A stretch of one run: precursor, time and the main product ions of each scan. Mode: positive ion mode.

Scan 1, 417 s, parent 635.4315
M/Z | Abundance
133.084 | 5.0
139.057 | 4.0
200.137 | 3.9
203.070 | 3.9
223.081 | 4.1
233.187 | 5.5
291.105 | 3.8
300.113 | 4.3
321.242 | 5.6
345.191 | 5.6
365.131 | 15.9
463.263 | 4.0
495.445 | 9.5
635.432 | 100.0

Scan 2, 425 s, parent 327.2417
M/Z | Abundance
85.029 | 58.3
111.082 | 51.7
127.110 | 52.5
133.065 | 52.5
133.098 | 61.7
149.023 | 54.2
151.078 | 52.5
159.116 | 100.0
185.127 | 53.3
193.098 | 53.3
213.001 | 53.3
223.076 | 65.9
275.149 | 54.2
283.206 | 61.7

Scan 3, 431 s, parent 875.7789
M/Z | Abundance
104.053 | 12.3
129.102 | 15.2
158.099 | 29.9
199.180 | 10.7
203.121 | 100.0
204.125 | 14.8
215.140 | 10.9
216.135 | 11.5
231.115 | 26.2
302.097 | 13.7
346.142 | 12.3
397.208 | 11.6
431.137 | 11.5
544.224 | 10.9

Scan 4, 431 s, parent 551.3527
M/Z | Abundance
123.115 | 1.9
136.063 | 1.7
153.134 | 1.9
159.027 | 1.7
173.130 | 2.6
199.096 | 2.6
202.096 | 1.8
248.131 | 1.8
331.163 | 1.7
358.817 | 2.4
398.203 | 1.9
448.544 | 1.7
465.246 | 2.8
551.353 | 100.0

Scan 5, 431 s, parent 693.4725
M/Z | Abundance
99.078 | 6.4
199.118 | 6.7
301.136 | 6.4
303.231 | 7.9
344.222 | 6.7
355.189 | 6.9
357.189 | 6.8
362.759 | 6.4
393.279 | 7.2
395.241 | 8.1
395.276 | 12.5
417.251 | 8.9
601.999 | 7.9
693.475 | 100.0

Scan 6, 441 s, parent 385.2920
M/Z | Abundance
109.101 | 4.5
118.978 | 4.6
130.065 | 11.6
159.098 | 5.3
224.074 | 4.2
229.812 | 4.6
257.094 | 4.1
275.044 | 4.1
327.227 | 8.1
328.226 | 4.3
339.168 | 4.9
351.177 | 4.1
383.302 | 22.1
385.291 | 100.0

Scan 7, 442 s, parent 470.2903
M/Z | Abundance
109.100 | 6.1
172.038 | 9.6
174.026 | 7.1
199.070 | 6.9
201.018 | 7.7
215.077 | 6.6
218.046 | 58.3
218.155 | 6.6
220.041 | 11.2
259.163 | 6.5
261.221 | 6.2
327.224 | 8.6
339.218 | 6.3
470.289 | 100.0

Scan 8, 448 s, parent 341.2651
M/Z | Abundance
109.111 | 4.6
120.090 | 5.0
123.082 | 5.5
150.065 | 4.4
163.081 | 5.9
165.089 | 5.9
185.046 | 5.4
189.132 | 4.7
203.084 | 5.6
209.128 | 4.6
230.255 | 4.7
241.127 | 4.8
259.064 | 4.7
341.265 | 100.0

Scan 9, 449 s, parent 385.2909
M/Z | Abundance
93.068 | 3.7
112.094 | 4.5
121.103 | 4.1
142.004 | 3.8
143.082 | 3.5
153.124 | 3.6
174.136 | 4.2
193.089 | 5.0
227.141 | 4.0
231.115 | 3.5
289.090 | 3.8
306.250 | 3.7
327.228 | 11.1
385.290 | 100.0

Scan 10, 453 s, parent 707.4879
M/Z | Abundance
169.048 | 1.5
177.111 | 1.9
235.112 | 1.7
283.261 | 1.6
299.308 | 1.6
327.231 | 2.0
328.226 | 3.3
341.137 | 1.5
405.343 | 2.5
406.372 | 1.8
431.220 | 1.8
521.449 | 2.3
522.448 | 1.5
707.490 | 100.0

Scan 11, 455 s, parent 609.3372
M/Z | Abundance
150.016 | 1.9
161.053 | 1.9
181.111 | 2.0
293.208 | 2.4
301.142 | 2.2
305.208 | 4.2
305.244 | 2.2
313.179 | 2.4
313.210 | 2.4
327.227 | 26.1
328.233 | 8.4
329.241 | 2.8
433.853 | 2.0
609.337 | 100.0

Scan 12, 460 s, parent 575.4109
M/Z | Abundance
117.094 | 7.1
135.984 | 6.8
173.081 | 6.8
216.060 | 7.0
236.165 | 6.7
264.127 | 6.4
279.226 | 7.4
290.129 | 6.8
295.127 | 6.7
313.204 | 7.3
322.244 | 11.7
327.227 | 8.6
503.303 | 6.6
575.410 | 100.0

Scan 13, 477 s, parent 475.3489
M/Z | Abundance
138.052 | 27.2
139.055 | 2.6
154.084 | 5.0
360.286 | 2.3
361.283 | 2.8
378.296 | 49.5
379.301 | 9.3
380.303 | 2.3
473.355 | 2.0
475.348 | 100.0

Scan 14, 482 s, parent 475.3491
M/Z | Abundance
91.069 | 2.1
123.117 | 2.0
138.052 | 46.3
139.054 | 3.9
185.080 | 1.9
251.043 | 3.2
251.134 | 4.6
360.285 | 4.0
362.263 | 2.4
378.296 | 40.6
379.298 | 8.9
380.296 | 2.8
411.114 | 2.6
475.347 | 100.0

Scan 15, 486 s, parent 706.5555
M/Z | Abundance
305.243 | 7.7
351.249 | 82.3
352.252 | 17.8
378.296 | 100.0
379.301 | 20.3

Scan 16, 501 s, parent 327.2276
M/Z | Abundance
95.086 | 14.8
97.103 | 10.8
105.072 | 10.7
109.101 | 9.2
117.097 | 9.2
123.120 | 10.1
154.090 | 13.0
175.153 | 10.0
177.113 | 10.7
187.076 | 11.0
285.278 | 9.7
325.215 | 23.3
325.261 | 10.8
327.227 | 100.0

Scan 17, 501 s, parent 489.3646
M/Z | Abundance
138.052 | 12.9
145.103 | 10.2
150.063 | 10.3
217.195 | 10.3
223.013 | 11.6
251.133 | 10.2
327.223 | 15.7
327.250 | 12.1
392.309 | 40.8
393.310 | 10.6
443.147 | 11.9
475.411 | 11.1
487.342 | 11.9
489.366 | 100.0

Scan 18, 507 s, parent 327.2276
M/Z | Abundance
114.037 | 10.1
124.076 | 8.6
133.153 | 9.2
145.100 | 10.0
151.062 | 9.6
169.020 | 9.4
214.014 | 8.6
215.908 | 9.7
227.110 | 13.5
239.161 | 10.2
239.198 | 10.2
250.900 | 10.7
285.274 | 8.8
327.228 | 100.0

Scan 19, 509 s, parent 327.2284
M/Z | Abundance
81.071 | 6.3
87.101 | 6.0
95.086 | 14.4
106.054 | 6.4
109.101 | 8.1
115.964 | 6.0
140.069 | 7.0
181.052 | 5.9
189.165 | 6.1
222.023 | 6.2
241.191 | 6.0
307.245 | 5.7
312.328 | 5.9
327.228 | 100.0

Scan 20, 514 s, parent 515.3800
M/Z | Abundance
109.104 | 17.2
120.077 | 14.4
138.053 | 20.8
211.059 | 13.0
239.237 | 37.5
240.237 | 17.4
256.257 | 14.1
257.248 | 53.7
258.248 | 20.4
283.264 | 18.2
335.245 | 11.6
418.328 | 14.5
513.506 | 12.2
515.385 | 100.0

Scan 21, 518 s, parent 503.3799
M/Z | Abundance
131.047 | 3.9
138.053 | 27.3
149.059 | 3.7
185.030 | 3.5
233.123 | 3.7
251.129 | 3.5
293.249 | 3.4
294.212 | 3.6
389.321 | 3.9
392.310 | 4.6
406.327 | 39.1
407.330 | 12.7
455.102 | 3.5
503.380 | 100.0

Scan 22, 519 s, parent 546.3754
M/Z | Abundance
120.095 | 11.3
155.069 | 9.4
193.092 | 10.9
227.089 | 17.5
347.011 | 9.3
351.247 | 20.2
432.239 | 15.1
434.247 | 44.5
435.255 | 23.3
489.316 | 13.5
506.313 | 16.7
522.320 | 9.4
543.399 | 13.5
546.373 | 100.0

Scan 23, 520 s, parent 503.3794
M/Z | Abundance
133.973 | 11.9
138.051 | 21.3
154.082 | 9.1
178.157 | 10.0
201.123 | 12.3
209.124 | 12.0
233.126 | 10.9
237.114 | 26.8
294.210 | 9.5
373.272 | 9.1
392.318 | 10.7
406.327 | 35.0
407.328 | 9.4
503.380 | 100.0

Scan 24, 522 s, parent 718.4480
M/Z | Abundance
195.001 | 24.5
207.997 | 11.2
270.143 | 8.4
334.158 | 8.1
352.173 | 14.2
415.321 | 8.2
434.174 | 11.2
535.472 | 29.4
546.301 | 24.6
598.412 | 9.8
658.430 | 27.7
659.435 | 14.1
716.434 | 13.6
718.446 | 100.0

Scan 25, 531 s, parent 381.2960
M/Z | Abundance
79.056 | 48.1
83.086 | 53.8
99.081 | 46.2
109.101 | 85.6
117.079 | 45.6
121.101 | 100.0
126.131 | 47.5
135.082 | 43.1
149.139 | 46.9
195.177 | 43.8
205.194 | 41.9
244.074 | 45.0
325.173 | 48.8
381.300 | 90.6

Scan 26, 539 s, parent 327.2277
M/Z | Abundance
95.090 | 8.7
99.080 | 8.0
107.085 | 13.3
124.089 | 7.6
127.074 | 9.6
169.152 | 8.8
179.046 | 7.2
185.081 | 7.2
237.220 | 7.6
247.881 | 9.1
284.298 | 16.1
285.150 | 7.8
285.180 | 7.3
327.228 | 100.0

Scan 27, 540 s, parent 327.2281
M/Z | Abundance
51.977 | 9.6
96.089 | 9.4
102.094 | 9.1
106.089 | 9.8
109.103 | 9.9
121.104 | 12.9
139.885 | 8.8
189.126 | 9.1
217.128 | 11.6
238.026 | 10.8
277.873 | 9.6
299.050 | 8.9
325.211 | 15.5
327.228 | 100.0

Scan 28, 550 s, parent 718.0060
M/Z | Abundance
175.133 | 30.4
195.005 | 21.0
233.179 | 18.0
237.220 | 18.3
291.217 | 19.6
336.175 | 18.1
389.248 | 41.8
447.288 | 28.8
448.295 | 21.5
505.328 | 42.9
535.469 | 100.0
536.472 | 32.3
563.369 | 21.8
621.409 | 33.3

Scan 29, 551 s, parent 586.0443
M/Z | Abundance
109.103 | 14.4
148.087 | 18.0
176.080 | 12.8
224.128 | 12.1
230.113 | 12.1
287.238 | 17.3
301.156 | 15.6
393.966 | 22.8
416.958 | 15.8
455.985 | 20.7
475.991 | 35.9
558.013 | 100.0
559.014 | 35.2
586.043 | 41.5

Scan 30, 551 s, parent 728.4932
M/Z | Abundance
108.085 | 8.0
115.073 | 9.8
117.089 | 18.2
186.124 | 8.9
195.147 | 7.3
207.998 | 10.8
233.176 | 6.9
351.259 | 10.4
371.239 | 7.0
447.287 | 7.5
505.329 | 11.1
621.415 | 12.0
679.464 | 8.1
728.493 | 100.0

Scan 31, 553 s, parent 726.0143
M/Z | Abundance
99.080 | 75.1
117.090 | 95.4
137.104 | 47.4
175.137 | 91.3
208.000 | 59.5
233.173 | 78.6
337.173 | 50.9
389.251 | 64.2
447.293 | 100.0
551.355 | 58.9
563.387 | 48.0
621.416 | 51.5
622.429 | 54.9
679.452 | 50.9

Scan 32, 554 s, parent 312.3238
M/Z | Abundance
91.054 | 16.5
102.090 | 11.6
114.090 | 14.4
116.111 | 11.3
123.117 | 11.1
128.062 | 11.6
149.025 | 10.9
181.089 | 11.3
184.176 | 11.1
209.127 | 13.4
272.196 | 10.4
293.204 | 10.9
310.308 | 28.5
312.325 | 100.0

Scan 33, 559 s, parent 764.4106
M/Z | Abundance
95.085 | 12.4
109.099 | 7.3
111.117 | 5.9
123.115 | 11.1
299.254 | 6.7
323.145 | 8.3
362.149 | 6.2
371.166 | 5.6
437.192 | 8.9
523.467 | 100.0
524.472 | 46.2
525.475 | 10.9
761.499 | 9.4
762.495 | 6.6

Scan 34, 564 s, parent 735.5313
M/Z | Abundance
108.086 | 73.8
117.090 | 100.0
157.123 | 31.0
175.133 | 59.3
176.133 | 32.9
177.136 | 32.2
233.174 | 39.1
291.215 | 32.6
351.219 | 31.2
409.260 | 35.6
467.306 | 34.7
549.482 | 53.5
621.420 | 40.5
733.459 | 30.6

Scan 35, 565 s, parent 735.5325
M/Z | Abundance
87.046 | 33.0
99.079 | 28.1
108.087 | 100.0
115.077 | 34.9
117.093 | 61.8
157.120 | 41.0
175.133 | 84.3
233.177 | 51.3
291.220 | 28.6
367.265 | 31.9
409.262 | 31.6
413.262 | 26.2
447.287 | 31.9
505.336 | 40.3

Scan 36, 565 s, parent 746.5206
M/Z | Abundance
100.085 | 32.9
108.086 | 34.8
117.091 | 96.1
157.121 | 37.8
175.131 | 62.0
313.196 | 42.1
371.237 | 30.9
387.233 | 54.7
389.246 | 70.1
390.252 | 32.1
447.291 | 64.8
505.329 | 100.0
621.409 | 68.5
679.461 | 66.8

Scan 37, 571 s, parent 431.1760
M/Z | Abundance
81.069 | 4.6
102.092 | 4.7
107.086 | 4.6
131.051 | 4.4
191.141 | 4.5
264.120 | 4.6
265.177 | 11.2
341.287 | 6.3
347.744 | 4.4
402.136 | 5.3
415.145 | 9.1
416.153 | 8.5
417.154 | 4.4
431.178 | 100.0

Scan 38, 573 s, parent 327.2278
M/Z | Abundance
95.086 | 8.3
101.096 | 7.5
135.122 | 10.2
145.115 | 7.5
159.123 | 8.7
172.166 | 10.4
256.265 | 10.9
274.279 | 8.3
280.093 | 7.6
284.294 | 29.9
285.280 | 7.7
325.214 | 17.7
325.330 | 11.4
327.226 | 100.0

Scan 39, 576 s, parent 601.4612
M/Z | Abundance
89.064 | 1.7
134.092 | 2.3
156.085 | 2.0
196.122 | 1.7
277.217 | 1.7
415.190 | 1.8
445.526 | 1.7
465.215 | 1.9
558.008 | 3.8
559.012 | 2.6
581.553 | 1.7
596.406 | 1.8
599.337 | 2.6
601.462 | 100.0

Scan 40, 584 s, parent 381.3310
M/Z | Abundance
75.984 | 13.9
81.071 | 12.5
95.086 | 12.7
96.042 | 12.8
97.102 | 16.3
109.070 | 14.1
111.118 | 13.7
149.132 | 12.8
184.168 | 12.7
187.114 | 13.2
190.142 | 11.8
323.170 | 13.4
343.221 | 14.6
381.330 | 100.0

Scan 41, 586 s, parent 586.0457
M/Z | Abundance
145.937 | 7.3
149.062 | 9.2
177.092 | 12.8
186.970 | 7.4
193.124 | 7.3
226.969 | 7.1
289.944 | 9.9
329.959 | 10.5
393.969 | 22.6
455.989 | 10.3
475.993 | 20.1
558.013 | 100.0
559.011 | 9.4
586.047 | 33.7

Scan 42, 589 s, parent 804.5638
M/Z | Abundance
115.076 | 49.9
117.090 | 100.0
157.120 | 34.0
175.133 | 63.9
233.176 | 51.0
283.018 | 30.4
371.236 | 30.4
389.245 | 32.3
447.290 | 25.5
448.293 | 39.7
505.331 | 51.4
563.366 | 49.0
679.454 | 47.3
795.529 | 29.3

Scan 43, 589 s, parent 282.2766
M/Z | Abundance
95.086 | 100.0
97.107 | 65.7
102.092 | 48.5
111.114 | 48.5
134.098 | 53.0
135.115 | 52.2
150.026 | 80.6
150.060 | 71.6
173.135 | 53.0
177.125 | 63.4
185.138 | 48.5
207.094 | 48.5
233.900 | 49.2
280.183 | 51.5

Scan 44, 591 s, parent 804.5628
M/Z | Abundance
117.090 | 80.8
175.131 | 83.4
186.126 | 59.2
233.174 | 86.1
283.018 | 45.0
313.197 | 49.9
389.250 | 73.9
447.292 | 100.0
505.329 | 99.6
563.375 | 73.7
621.415 | 94.5
679.458 | 60.2
737.497 | 68.1
795.530 | 57.4

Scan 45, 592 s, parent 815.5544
M/Z | Abundance
115.077 | 5.6
157.102 | 5.0
175.135 | 6.0
186.124 | 5.3
297.013 | 4.4
389.248 | 4.9
447.288 | 6.1
505.332 | 8.9
523.468 | 4.6
564.371 | 4.2
621.415 | 5.4
679.467 | 4.8
738.487 | 4.3
815.554 | 100.0

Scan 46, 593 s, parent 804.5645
M/Z | Abundance
99.080 | 42.1
117.090 | 85.2
175.133 | 69.3
233.175 | 51.1
389.245 | 88.0
445.273 | 31.1
447.289 | 100.0
505.332 | 54.2
506.340 | 28.7
563.374 | 67.0
621.411 | 63.1
679.454 | 59.3
737.498 | 59.7
795.538 | 43.8

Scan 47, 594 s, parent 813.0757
M/Z | Abundance
117.092 | 63.6
175.131 | 50.9
186.123 | 55.6
215.145 | 38.5
233.173 | 73.1
273.181 | 53.0
389.244 | 100.0
447.291 | 95.3
505.326 | 65.7
523.469 | 39.9
563.375 | 39.9
621.415 | 61.5
679.457 | 68.1
737.491 | 57.1

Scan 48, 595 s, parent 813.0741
M/Z | Abundance
115.074 | 64.8
117.089 | 90.7
175.132 | 79.7
186.124 | 64.8
233.174 | 96.0
389.248 | 76.8
447.291 | 52.1
505.329 | 100.0
523.465 | 54.2
563.375 | 78.8
564.371 | 61.1
679.459 | 55.1
680.453 | 57.5
737.489 | 54.2

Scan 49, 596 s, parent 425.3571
M/Z | Abundance
85.067 | 10.6
99.044 | 11.3
105.067 | 9.3
116.077 | 10.0
137.121 | 14.1
155.058 | 9.6
159.154 | 9.4
165.033 | 9.2
170.107 | 9.4
303.203 | 8.9
308.169 | 9.2
312.188 | 8.7
336.224 | 8.3
425.358 | 100.0

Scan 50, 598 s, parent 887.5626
M/Z | Abundance
111.116 | 4.3
115.075 | 2.7
299.940 | 2.7
370.267 | 3.6
388.273 | 6.0
429.165 | 3.4
458.951 | 2.6
523.470 | 6.2
524.474 | 4.2
570.044 | 2.6
702.223 | 2.7
726.512 | 3.0
764.566 | 3.0
887.565 | 100.0

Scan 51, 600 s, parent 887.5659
M/Z | Abundance
85.028 | 3.6
137.132 | 3.6
140.068 | 3.5
164.009 | 3.5
325.282 | 4.1
369.338 | 4.6
370.276 | 3.4
455.182 | 3.6
495.175 | 3.7
523.469 | 11.5
618.470 | 3.3
725.518 | 4.5
726.530 | 6.3
887.565 | 100.0

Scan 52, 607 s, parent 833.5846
M/Z | Abundance
115.074 | 44.8
117.090 | 100.0
157.121 | 39.4
175.131 | 60.8
186.126 | 34.8
233.174 | 52.5
331.208 | 27.3
389.247 | 40.3
447.290 | 70.0
505.332 | 59.1
563.374 | 46.1
621.416 | 39.1
679.455 | 51.7
737.496 | 41.2

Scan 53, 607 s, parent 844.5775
M/Z | Abundance
117.092 | 6.4
157.123 | 3.6
175.132 | 8.3
186.122 | 8.2
215.146 | 5.1
389.247 | 5.1
447.288 | 8.0
505.334 | 6.3
563.373 | 6.8
621.420 | 6.0
679.465 | 4.8
680.453 | 4.4
795.539 | 6.7
844.577 | 100.0

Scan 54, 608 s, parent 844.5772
M/Z | Abundance
117.092 | 7.9
175.134 | 7.1
331.204 | 6.1
389.246 | 5.0
447.287 | 8.0
505.330 | 6.8
506.340 | 5.1
563.375 | 8.3
621.417 | 7.3
679.460 | 7.5
680.460 | 4.1
737.494 | 4.2
795.541 | 4.6
844.577 | 100.0

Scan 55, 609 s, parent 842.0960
M/Z | Abundance
157.104 | 46.7
175.132 | 83.0
186.125 | 59.3
233.176 | 39.3
331.204 | 52.6
389.246 | 90.9
447.288 | 86.4
505.329 | 84.7
563.375 | 59.3
564.374 | 39.7
621.412 | 74.6
679.457 | 100.0
737.497 | 70.1
795.541 | 40.3

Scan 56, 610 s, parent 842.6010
M/Z | Abundance
117.091 | 68.5
175.131 | 94.6
186.122 | 78.9
206.139 | 68.1
233.175 | 79.2
244.163 | 54.3
389.253 | 79.9
447.293 | 100.0
505.330 | 68.8
621.414 | 96.0
622.422 | 61.4
737.498 | 91.9
795.544 | 89.6
796.551 | 81.2

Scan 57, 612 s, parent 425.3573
M/Z | Abundance
114.094 | 11.6
123.086 | 10.6
158.999 | 10.3
173.007 | 9.7
190.007 | 10.9
200.241 | 10.6
219.053 | 11.1
223.085 | 9.8
281.249 | 11.7
365.342 | 10.3
367.250 | 11.6
422.314 | 20.5
423.310 | 27.2
425.359 | 100.0

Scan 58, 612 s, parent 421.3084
M/Z | Abundance
99.974 | 2.1
149.023 | 3.1
153.021 | 2.3
163.151 | 2.1
175.081 | 2.1
203.047 | 3.1
224.041 | 2.2
309.182 | 11.0
310.187 | 4.3
365.246 | 23.9
366.248 | 6.4
367.259 | 3.5
375.356 | 2.4
421.309 | 100.0

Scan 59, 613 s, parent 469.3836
M/Z | Abundance
90.980 | 6.4
104.972 | 7.7
121.068 | 7.8
147.111 | 4.9
160.081 | 4.7
161.043 | 6.4
180.989 | 5.5
271.164 | 5.4
273.957 | 4.9
346.159 | 5.3
399.795 | 5.9
426.456 | 5.8
466.545 | 6.6
469.383 | 100.0

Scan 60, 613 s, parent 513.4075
M/Z | Abundance
111.084 | 8.7
156.140 | 6.4
165.125 | 6.6
187.114 | 8.5
213.058 | 7.0
214.887 | 7.3
256.253 | 6.3
271.089 | 6.3
297.214 | 7.0
343.111 | 6.1
347.296 | 6.9
382.798 | 6.1
395.981 | 6.5
513.409 | 100.0

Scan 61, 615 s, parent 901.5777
M/Z | Abundance
81.067 | 1.9
207.999 | 3.1
221.112 | 2.1
225.217 | 2.6
239.123 | 2.2
313.178 | 3.0
314.916 | 1.9
370.262 | 2.6
371.264 | 2.7
387.265 | 3.0
487.263 | 2.2
553.381 | 2.3
739.521 | 4.7
901.582 | 100.0

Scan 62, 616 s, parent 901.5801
M/Z | Abundance
207.994 | 1.7
255.159 | 1.9
329.165 | 1.8
355.272 | 1.7
371.270 | 2.8
387.278 | 2.2
388.271 | 2.0
389.250 | 1.8
553.392 | 3.8
732.542 | 1.7
739.535 | 3.5
740.528 | 2.0
896.503 | 1.7
901.580 | 100.0

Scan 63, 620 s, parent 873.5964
M/Z | Abundance
117.091 | 6.7
175.134 | 5.6
206.139 | 4.8
233.175 | 7.2
273.184 | 7.1
313.194 | 4.8
389.252 | 5.9
447.289 | 5.5
505.331 | 6.9
563.375 | 6.3
621.419 | 5.1
679.455 | 10.5
737.496 | 6.0
873.597 | 100.0

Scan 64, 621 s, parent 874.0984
M/Z | Abundance
157.121 | 3.6
175.133 | 3.9
186.120 | 5.1
215.164 | 4.6
233.173 | 3.1
389.249 | 6.0
447.289 | 8.8
505.336 | 5.6
506.333 | 3.3
621.417 | 3.1
679.456 | 4.6
737.491 | 5.7
872.582 | 7.6
874.099 | 100.0

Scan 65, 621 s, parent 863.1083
M/Z | Abundance
117.090 | 73.0
157.121 | 46.0
175.132 | 45.2
186.125 | 57.9
233.174 | 63.4
331.207 | 50.7
389.247 | 60.0
447.290 | 100.0
505.331 | 81.5
563.372 | 59.2
621.412 | 77.9
679.457 | 62.8
680.459 | 42.6
737.503 | 51.7

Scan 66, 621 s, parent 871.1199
M/Z | Abundance
117.091 | 76.5
157.101 | 65.6
157.124 | 37.9
175.133 | 69.2
177.119 | 45.1
186.121 | 47.8
233.174 | 40.9
389.247 | 56.2
447.292 | 100.0
505.339 | 44.8
621.414 | 77.2
679.453 | 99.5
680.471 | 61.6
737.498 | 39.5

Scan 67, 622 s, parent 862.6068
M/Z | Abundance
115.076 | 40.6
117.091 | 100.0
175.133 | 82.2
186.122 | 50.3
197.113 | 39.3
233.174 | 62.7
313.193 | 44.8
389.250 | 81.9
447.294 | 84.6
505.334 | 81.2
563.372 | 69.9
621.416 | 70.6
679.460 | 60.9
737.496 | 77.8

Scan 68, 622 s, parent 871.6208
M/Z | Abundance
117.091 | 40.6
175.132 | 47.5
177.117 | 41.7
186.124 | 61.3
389.247 | 80.0
447.293 | 56.5
503.316 | 40.0
505.332 | 100.0
563.370 | 59.8
621.414 | 67.1
679.455 | 84.5
737.494 | 77.6
795.546 | 43.0
853.578 | 58.5

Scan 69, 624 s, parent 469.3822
M/Z | Abundance
97.101 | 6.6
171.075 | 6.1
229.122 | 7.0
235.203 | 7.0
245.190 | 6.2
258.105 | 7.0
281.159 | 6.0
283.203 | 6.5
302.293 | 6.2
311.240 | 6.0
353.259 | 6.1
421.249 | 6.1
466.533 | 6.6
469.384 | 100.0

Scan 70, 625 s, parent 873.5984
M/Z | Abundance
117.091 | 5.0
157.102 | 4.0
175.133 | 5.4
186.124 | 6.1
331.206 | 3.8
447.292 | 7.3
505.331 | 4.6
563.375 | 10.9
621.418 | 8.6
679.458 | 5.9
737.494 | 4.4
795.538 | 6.5
796.535 | 3.7
873.599 | 100.0

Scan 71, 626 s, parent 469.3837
M/Z | Abundance
105.072 | 6.5
162.084 | 5.8
171.078 | 6.3
172.020 | 8.8
174.987 | 8.5
189.126 | 6.4
190.993 | 6.4
215.106 | 6.6
239.734 | 6.4
266.173 | 6.3
466.529 | 18.3
466.565 | 6.3
467.261 | 6.3
469.382 | 100.0

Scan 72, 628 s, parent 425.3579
M/Z | Abundance
109.064 | 9.8
109.102 | 12.7
116.987 | 10.9
126.969 | 10.3
131.092 | 10.1
152.996 | 10.7
165.087 | 10.4
170.992 | 8.9
207.118 | 9.8
225.042 | 14.2
235.103 | 9.1
269.977 | 9.5
280.273 | 9.2
425.357 | 100.0

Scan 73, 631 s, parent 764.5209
M/Z | Abundance
115.076 | 21.4
117.090 | 19.9
157.123 | 24.1
158.123 | 21.8
175.133 | 20.1
186.122 | 22.3
313.191 | 19.7
438.288 | 27.4
447.290 | 22.3
496.331 | 25.0
496.840 | 21.3
525.344 | 35.4
554.365 | 20.8
764.523 | 100.0

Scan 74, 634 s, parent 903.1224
M/Z | Abundance
117.088 | 7.3
175.135 | 10.0
186.129 | 6.5
233.173 | 6.0
371.244 | 6.8
389.241 | 10.4
447.289 | 13.5
505.331 | 17.7
506.334 | 6.6
563.380 | 8.0
621.420 | 10.9
737.497 | 7.4
853.583 | 7.5
903.119 | 100.0

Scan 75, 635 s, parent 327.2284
M/Z | Abundance
91.056 | 7.8
101.070 | 7.2
158.155 | 6.5
159.087 | 6.9
202.125 | 7.0
215.891 | 9.9
220.865 | 7.9
220.908 | 8.0
229.104 | 7.0
261.893 | 13.5
284.194 | 8.1
307.224 | 6.6
325.215 | 15.4
327.228 | 100.0

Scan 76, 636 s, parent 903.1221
M/Z | Abundance
157.123 | 6.2
389.251 | 7.6
391.257 | 5.1
447.291 | 6.2
505.329 | 11.8
563.368 | 8.5
564.382 | 5.4
621.411 | 9.7
622.407 | 5.3
737.498 | 7.8
795.531 | 7.7
853.583 | 6.7
901.615 | 6.8
903.125 | 100.0

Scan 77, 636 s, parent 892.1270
M/Z | Abundance
117.091 | 90.6
157.101 | 41.6
157.122 | 39.6
175.132 | 100.0
186.123 | 38.8
233.176 | 50.5
331.205 | 33.0
369.262 | 36.5
389.246 | 59.1
447.287 | 79.2
506.336 | 35.8
563.370 | 47.5
679.455 | 42.4
795.540 | 42.4

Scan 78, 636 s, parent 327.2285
M/Z | Abundance
107.049 | 7.3
115.963 | 11.1
124.090 | 7.5
143.089 | 7.7
154.068 | 6.9
192.869 | 9.2
215.899 | 8.0
222.869 | 7.6
228.896 | 13.3
235.897 | 8.8
243.881 | 10.3
257.266 | 8.7
325.213 | 9.6
327.229 | 100.0

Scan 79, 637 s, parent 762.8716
M/Z | Abundance
97.064 | 68.7
117.091 | 78.6
244.164 | 84.6
331.202 | 100.0
380.244 | 79.7
389.248 | 92.3
409.266 | 73.6
409.771 | 65.4
496.327 | 97.8
505.334 | 73.6
525.339 | 92.3
554.373 | 68.1
621.417 | 73.1
679.458 | 94.5

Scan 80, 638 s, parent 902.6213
M/Z | Abundance
117.091 | 5.1
157.103 | 4.5
157.123 | 5.8
175.133 | 5.5
389.247 | 8.9
505.331 | 5.3
563.372 | 8.5
621.415 | 6.9
679.457 | 6.7
680.454 | 5.7
737.501 | 5.3
796.544 | 5.0
853.587 | 6.3
902.620 | 100.0

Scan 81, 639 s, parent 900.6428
M/Z | Abundance
117.089 | 65.7
186.123 | 57.1
233.173 | 41.1
331.205 | 47.7
389.250 | 100.0
447.291 | 92.4
505.333 | 51.5
563.377 | 77.8
621.411 | 59.9
679.455 | 50.3
737.500 | 90.2
738.497 | 42.7
795.539 | 69.7
853.586 | 51.9

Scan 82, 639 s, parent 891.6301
M/Z | Abundance
99.081 | 40.4
117.092 | 97.2
159.139 | 37.6
175.133 | 78.5
186.125 | 41.4
233.172 | 45.7
244.164 | 33.6
255.155 | 33.4
389.249 | 76.7
447.291 | 100.0
505.330 | 58.8
621.415 | 61.6
679.463 | 43.7
737.498 | 42.7

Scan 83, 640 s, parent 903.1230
M/Z | Abundance
117.092 | 4.1
157.102 | 5.1
175.132 | 3.7
186.125 | 5.0
233.173 | 4.4
244.164 | 3.6
389.254 | 5.3
447.292 | 5.1
505.333 | 5.5
563.375 | 6.5
621.420 | 4.5
679.461 | 5.0
737.498 | 5.4
903.121 | 100.0

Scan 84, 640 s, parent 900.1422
M/Z | Abundance
117.091 | 77.1
175.133 | 40.7
186.123 | 81.8
215.145 | 54.9
233.174 | 65.4
244.169 | 58.7
389.251 | 56.1
447.292 | 41.6
505.329 | 70.8
563.374 | 72.9
621.416 | 68.8
679.456 | 100.0
737.499 | 38.2
795.537 | 69.4

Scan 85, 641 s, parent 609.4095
M/Z | Abundance
117.089 | 17.9
314.194 | 8.8
331.207 | 16.1
351.223 | 14.2
389.248 | 10.4
438.287 | 15.6
438.783 | 12.7
447.291 | 25.0
448.287 | 8.6
505.333 | 19.6
563.377 | 26.3
582.039 | 9.1
583.877 | 9.2
609.410 | 100.0

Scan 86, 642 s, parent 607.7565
M/Z | Abundance
157.103 | 78.2
313.205 | 63.6
327.227 | 100.0
329.195 | 64.8
331.201 | 57.6
342.720 | 83.0
380.242 | 66.7
409.267 | 77.0
438.288 | 67.3
447.291 | 72.1
487.317 | 57.0
505.333 | 81.2
563.380 | 86.7
564.371 | 60.0

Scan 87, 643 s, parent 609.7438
M/Z | Abundance
117.090 | 12.4
157.103 | 12.1
229.954 | 11.0
331.212 | 9.4
351.221 | 10.1
389.246 | 17.6
438.286 | 10.8
447.292 | 16.8
448.299 | 12.8
467.307 | 13.9
495.273 | 9.9
561.366 | 10.8
563.377 | 26.7
609.744 | 100.0

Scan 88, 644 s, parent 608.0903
M/Z | Abundance
80.947 | 59.2
175.071 | 94.1
327.228 | 59.9
331.204 | 88.1
351.737 | 62.5
381.248 | 63.8
389.253 | 95.4
447.293 | 74.4
448.290 | 65.1
487.315 | 63.8
505.338 | 100.0
525.358 | 65.1
563.378 | 94.1
605.414 | 61.2

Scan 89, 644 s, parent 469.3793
M/Z | Abundance
104.973 | 4.4
173.002 | 4.7
175.011 | 4.6
177.092 | 4.2
187.020 | 5.1
190.996 | 4.5
196.123 | 4.8
211.146 | 4.3
287.172 | 11.8
288.172 | 5.8
301.175 | 4.2
333.153 | 4.3
341.185 | 5.3
469.384 | 100.0

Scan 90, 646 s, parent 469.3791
M/Z | Abundance
121.066 | 9.1
138.060 | 9.8
150.985 | 7.7
167.041 | 6.4
180.989 | 6.4
181.050 | 6.4
184.951 | 6.6
199.026 | 14.3
287.175 | 19.3
290.034 | 6.4
293.123 | 7.5
392.666 | 6.6
467.320 | 6.7
469.383 | 100.0

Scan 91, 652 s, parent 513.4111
M/Z | Abundance
102.070 | 5.7
161.986 | 6.7
170.985 | 5.9
179.007 | 6.7
189.953 | 5.6
194.190 | 6.9
256.261 | 15.2
281.167 | 5.6
284.286 | 5.6
327.221 | 5.9
336.806 | 5.9
343.226 | 10.4
469.379 | 8.0
513.412 | 100.0

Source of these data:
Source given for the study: environmental samples
Instrument: maXis
Preparation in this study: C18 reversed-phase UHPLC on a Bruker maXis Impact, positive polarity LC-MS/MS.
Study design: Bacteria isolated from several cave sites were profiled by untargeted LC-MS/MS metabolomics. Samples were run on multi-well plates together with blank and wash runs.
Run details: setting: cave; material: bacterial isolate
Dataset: Cave Bacteria Metabolic Profiling
Tags: Cave Bacteria
Accession: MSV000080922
